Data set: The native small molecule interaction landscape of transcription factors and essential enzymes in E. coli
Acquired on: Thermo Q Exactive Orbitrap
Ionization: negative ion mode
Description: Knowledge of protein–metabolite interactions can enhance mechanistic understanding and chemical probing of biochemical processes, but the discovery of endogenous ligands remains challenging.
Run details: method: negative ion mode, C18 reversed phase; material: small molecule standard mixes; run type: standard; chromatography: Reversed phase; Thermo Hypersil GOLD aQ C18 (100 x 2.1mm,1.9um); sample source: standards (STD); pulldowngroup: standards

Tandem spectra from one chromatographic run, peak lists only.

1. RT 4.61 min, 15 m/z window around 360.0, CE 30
m=195.047;h=999
m=326.901;h=509
m=264.900;h=504
m=196.943;h=452
m=61.987;h=379
m=163.075;h=373
m=146.960;h=349
m=178.932;h=324
m=308.892;h=296
m=174.956;h=276
m=224.938;h=265
m=183.012;h=244
m=132.980;h=230
m=87.007;h=228
m=280.896;h=222
m=59.012;h=209
m=236.905;h=207
m=197.064;h=203

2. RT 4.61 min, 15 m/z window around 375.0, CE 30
m=210.071;h=999
m=146.960;h=742
m=174.955;h=628
m=115.919;h=562
m=170.004;h=399
m=264.901;h=379
m=116.927;h=336
m=373.186;h=329
m=99.924;h=261
m=91.762;h=237
m=236.906;h=216
m=311.171;h=208
m=280.896;h=207
m=326.899;h=205
m=97.064;h=197
m=73.028;h=164
m=219.946;h=155
m=87.007;h=154

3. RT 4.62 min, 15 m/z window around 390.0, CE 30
m=249.057;h=999
m=136.931;h=962
m=215.113;h=861
m=243.109;h=628
m=187.118;h=566
m=126.902;h=293
m=245.107;h=288
m=231.092;h=254
m=118.965;h=226
m=132.980;h=205
m=87.007;h=195
m=217.112;h=179
m=134.036;h=163
m=244.111;h=161
m=128.899;h=157
m=389.269;h=151
m=217.030;h=150
m=236.906;h=146

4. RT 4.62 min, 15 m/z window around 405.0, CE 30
m=259.086;h=999
m=146.960;h=701
m=229.075;h=301
m=231.091;h=257
m=227.060;h=219
m=118.965;h=218
m=260.089;h=124
m=134.036;h=115
m=121.028;h=51
m=127.112;h=50
m=138.928;h=46
m=225.044;h=44
m=174.955;h=39
m=148.956;h=36
m=277.143;h=35

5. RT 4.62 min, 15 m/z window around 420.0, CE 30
m=381.112;h=999
m=146.960;h=736
m=174.955;h=734
m=264.901;h=478
m=212.048;h=455
m=326.901;h=418
m=382.117;h=251
m=134.036;h=249
m=87.007;h=235
m=308.893;h=223
m=280.894;h=217
m=277.145;h=213
m=286.812;h=208
m=105.919;h=204
m=121.029;h=186
m=276.920;h=182
m=95.049;h=181
m=340.854;h=180

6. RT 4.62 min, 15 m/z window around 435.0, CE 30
m=174.955;h=999
m=146.960;h=953
m=180.965;h=501
m=264.902;h=268
m=57.033;h=241
m=115.920;h=154
m=282.913;h=154
m=87.007;h=145
m=196.945;h=133
m=316.627;h=131
m=65.816;h=129
m=175.416;h=126
m=168.001;h=122
m=59.012;h=122
m=134.960;h=120
m=74.898;h=120
m=63.741;h=119
m=66.156;h=115

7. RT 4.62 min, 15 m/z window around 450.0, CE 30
m=325.183;h=999
m=146.960;h=997
m=174.955;h=921
m=118.965;h=725
m=57.033;h=690
m=330.879;h=677
m=97.064;h=622
m=196.942;h=606
m=99.044;h=525
m=264.901;h=524
m=87.007;h=522
m=61.987;h=486
m=119.322;h=461
m=88.391;h=445
m=242.346;h=444
m=67.295;h=433
m=112.207;h=422
m=106.235;h=404

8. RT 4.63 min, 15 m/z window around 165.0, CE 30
m=68.994;h=999
m=116.927;h=714
m=115.075;h=315
m=136.931;h=212
m=130.982;h=123
m=102.987;h=118
m=142.924;h=113
m=159.065;h=104
m=163.839;h=94
m=117.927;h=91
m=118.965;h=88
m=132.980;h=84
m=160.934;h=82
m=138.928;h=78
m=104.985;h=44
m=147.044;h=44
m=108.936;h=36
m=146.960;h=35

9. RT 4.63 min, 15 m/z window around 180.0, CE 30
m=146.960;h=999
m=118.965;h=562
m=177.018;h=118
m=174.955;h=68
m=154.946;h=53
m=177.091;h=51
m=116.927;h=49
m=125.096;h=34
m=150.953;h=32
m=133.028;h=30

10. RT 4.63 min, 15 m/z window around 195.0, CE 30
m=139.111;h=999
m=58.993;h=345
m=168.962;h=329
m=61.987;h=327
m=183.101;h=313
m=99.924;h=281
m=194.905;h=223
m=57.033;h=141
m=142.924;h=134
m=195.138;h=121
m=155.107;h=110
m=195.048;h=109
m=190.998;h=108
m=170.937;h=107
m=140.115;h=102
m=177.902;h=98
m=182.977;h=93
m=87.007;h=89

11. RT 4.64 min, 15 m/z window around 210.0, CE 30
m=180.965;h=999
m=144.008;h=464
m=142.924;h=455
m=197.991;h=259
m=116.927;h=254
m=182.963;h=205
m=178.910;h=193
m=207.012;h=184
m=160.934;h=161
m=181.965;h=144
m=204.030;h=135
m=159.007;h=130
m=152.969;h=128
m=59.012;h=121
m=141.927;h=108
m=207.138;h=104
m=158.011;h=103
m=177.902;h=89

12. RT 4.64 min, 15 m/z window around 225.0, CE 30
m=196.942;h=999
m=142.924;h=772
m=219.027;h=551
m=218.029;h=532
m=194.980;h=413
m=180.965;h=323
m=178.932;h=284
m=115.919;h=233
m=198.938;h=232
m=170.943;h=212
m=177.902;h=182
m=180.927;h=179
m=152.933;h=174
m=59.013;h=173
m=136.931;h=173
m=220.027;h=161
m=134.024;h=156
m=196.993;h=155

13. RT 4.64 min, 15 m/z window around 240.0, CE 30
m=146.960;h=999
m=174.955;h=707
m=240.048;h=681
m=181.159;h=368
m=196.942;h=366
m=197.030;h=311
m=233.155;h=298
m=208.076;h=288
m=87.007;h=281
m=225.149;h=258
m=103.000;h=251
m=142.924;h=206
m=116.927;h=200
m=59.012;h=169
m=239.068;h=163
m=57.033;h=161
m=118.965;h=159
m=134.036;h=157

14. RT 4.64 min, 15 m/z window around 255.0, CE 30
m=253.050;h=999
m=255.233;h=950
m=255.197;h=875
m=130.016;h=826
m=131.012;h=582
m=254.055;h=245
m=225.149;h=231
m=210.905;h=224
m=146.960;h=207
m=116.927;h=197
m=115.919;h=187
m=57.033;h=160
m=83.049;h=154
m=181.159;h=150
m=87.007;h=132
m=212.900;h=132
m=218.030;h=131
m=129.020;h=106

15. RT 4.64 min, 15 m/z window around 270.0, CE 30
m=134.036;h=999
m=127.112;h=535
m=121.028;h=420
m=269.045;h=187
m=147.007;h=145
m=233.153;h=95
m=107.048;h=62
m=116.049;h=56
m=205.158;h=45
m=135.044;h=42
m=117.033;h=42
m=270.050;h=37
m=75.022;h=32
m=151.003;h=31
m=129.127;h=30

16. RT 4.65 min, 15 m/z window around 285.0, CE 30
m=134.036;h=999
m=278.147;h=924
m=135.039;h=918
m=146.960;h=699
m=121.028;h=596
m=128.115;h=596
m=285.041;h=560
m=127.111;h=559
m=122.032;h=446
m=283.263;h=417
m=174.955;h=396
m=130.982;h=360
m=147.008;h=236
m=120.961;h=188
m=148.956;h=176
m=148.011;h=154
m=132.980;h=151
m=234.158;h=125

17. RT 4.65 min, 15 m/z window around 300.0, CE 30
m=146.960;h=999
m=174.955;h=861
m=297.153;h=196
m=118.965;h=180
m=183.011;h=106
m=136.931;h=79
m=164.926;h=74
m=109.028;h=66
m=269.117;h=59
m=297.113;h=56
m=96.959;h=55
m=299.129;h=52
m=298.156;h=50
m=108.020;h=31
m=166.923;h=30

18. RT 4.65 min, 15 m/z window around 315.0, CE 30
m=311.168;h=999
m=183.011;h=590
m=312.172;h=223
m=146.960;h=110
m=174.955;h=89
m=313.112;h=88
m=57.033;h=80
m=184.017;h=77
m=96.958;h=74
m=313.169;h=66
m=311.224;h=52
m=313.236;h=50
m=199.169;h=46
m=315.253;h=42
m=79.956;h=39
m=290.877;h=39
m=236.906;h=31

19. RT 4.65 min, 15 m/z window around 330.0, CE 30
m=325.184;h=999
m=183.011;h=623
m=326.187;h=234
m=325.238;h=144
m=134.036;h=120
m=277.144;h=95
m=327.182;h=79
m=184.016;h=70
m=57.033;h=61
m=187.086;h=57
m=127.111;h=55
m=121.028;h=45
m=281.250;h=43
m=210.904;h=40
m=87.007;h=37
m=74.960;h=36
m=146.960;h=36
m=59.012;h=33

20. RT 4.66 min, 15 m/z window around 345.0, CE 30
m=339.199;h=999
m=183.011;h=968
m=134.036;h=781
m=277.144;h=529
m=127.111;h=430
m=121.028;h=308
m=340.204;h=277
m=180.965;h=148
m=184.017;h=140
m=310.924;h=120
m=147.008;h=110
m=146.960;h=90
m=341.142;h=88
m=57.033;h=80
m=84.989;h=71
m=316.871;h=66
m=107.049;h=63
m=197.027;h=62

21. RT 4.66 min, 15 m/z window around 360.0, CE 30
m=195.047;h=999
m=196.942;h=726
m=197.064;h=615
m=146.960;h=450
m=236.905;h=425
m=264.901;h=407
m=87.007;h=262
m=310.923;h=238
m=224.938;h=234
m=163.075;h=230
m=280.895;h=228
m=178.931;h=225
m=180.965;h=209
m=174.956;h=205
m=326.901;h=187
m=164.926;h=186
m=196.055;h=177
m=57.033;h=176

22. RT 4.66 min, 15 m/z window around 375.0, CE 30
m=146.960;h=999
m=210.071;h=973
m=174.955;h=854
m=264.901;h=600
m=236.906;h=519
m=326.902;h=470
m=115.919;h=428
m=373.183;h=327
m=280.896;h=288
m=170.004;h=269
m=99.925;h=240
m=97.065;h=226
m=311.167;h=216
m=196.942;h=211
m=205.084;h=202
m=57.033;h=201
m=207.528;h=201
m=219.946;h=196

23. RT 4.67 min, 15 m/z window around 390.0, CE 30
m=136.931;h=999
m=215.114;h=795
m=249.057;h=682
m=243.108;h=667
m=187.118;h=600
m=240.049;h=337
m=87.007;h=307
m=325.184;h=305
m=57.033;h=260
m=217.112;h=239
m=126.903;h=222
m=59.012;h=218
m=210.906;h=211
m=238.900;h=205
m=118.965;h=205
m=231.091;h=188
m=216.117;h=185
m=108.021;h=181

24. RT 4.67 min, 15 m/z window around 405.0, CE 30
m=259.086;h=999
m=146.960;h=819
m=229.075;h=259
m=231.091;h=253
m=118.965;h=236
m=227.060;h=203
m=289.217;h=124
m=260.090;h=104
m=343.264;h=102
m=134.036;h=97
m=127.112;h=85
m=69.033;h=80
m=339.200;h=73
m=121.028;h=71
m=363.291;h=63
m=174.954;h=63
m=278.914;h=54
m=95.049;h=53

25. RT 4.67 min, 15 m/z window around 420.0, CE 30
m=146.960;h=999
m=174.955;h=973
m=381.113;h=866
m=326.902;h=633
m=264.901;h=466
m=212.047;h=341
m=236.905;h=321
m=308.891;h=289
m=280.895;h=263
m=382.117;h=258
m=91.755;h=219
m=59.012;h=216
m=97.065;h=194
m=135.007;h=191
m=277.147;h=188
m=121.028;h=173
m=100.005;h=173
m=368.879;h=171

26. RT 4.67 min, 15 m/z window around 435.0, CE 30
m=174.955;h=999
m=146.960;h=783
m=264.901;h=163
m=57.033;h=150
m=180.965;h=141
m=304.913;h=141
m=308.889;h=130
m=116.121;h=121
m=78.165;h=100
m=138.187;h=100
m=66.257;h=100
m=351.528;h=99
m=80.768;h=95
m=71.093;h=94
m=80.246;h=84
m=56.289;h=84

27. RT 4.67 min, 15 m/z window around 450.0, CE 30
m=146.960;h=999
m=264.901;h=512
m=174.956;h=448
m=325.184;h=383
m=87.007;h=376
m=57.033;h=355
m=263.818;h=334
m=161.173;h=331
m=150.799;h=315
m=270.612;h=311
m=117.923;h=310
m=107.697;h=308
m=131.835;h=308
m=273.605;h=303
m=202.375;h=303
m=200.236;h=273
m=233.705;h=266
m=50.684;h=257

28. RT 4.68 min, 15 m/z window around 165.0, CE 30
m=68.994;h=999
m=116.927;h=699
m=115.075;h=295
m=136.931;h=234
m=130.982;h=139
m=102.987;h=131
m=142.924;h=112
m=163.839;h=104
m=159.065;h=100
m=132.980;h=97
m=138.928;h=92
m=160.934;h=86
m=118.965;h=86
m=117.927;h=86
m=104.985;h=46
m=147.044;h=45
m=108.936;h=38
m=162.839;h=34

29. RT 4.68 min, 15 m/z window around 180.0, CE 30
m=146.960;h=999
m=118.965;h=643
m=177.018;h=114
m=174.955;h=55
m=154.946;h=53
m=116.927;h=46
m=133.028;h=33
m=125.096;h=30

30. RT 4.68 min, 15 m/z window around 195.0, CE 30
m=139.111;h=999
m=61.987;h=397
m=58.993;h=396
m=168.962;h=384
m=183.102;h=351
m=99.924;h=278
m=194.904;h=271
m=170.936;h=203
m=57.033;h=164
m=115.919;h=154
m=143.931;h=135
m=140.115;h=132
m=111.080;h=115
m=190.998;h=114
m=177.902;h=107
m=142.924;h=107
m=154.946;h=106
m=135.044;h=104
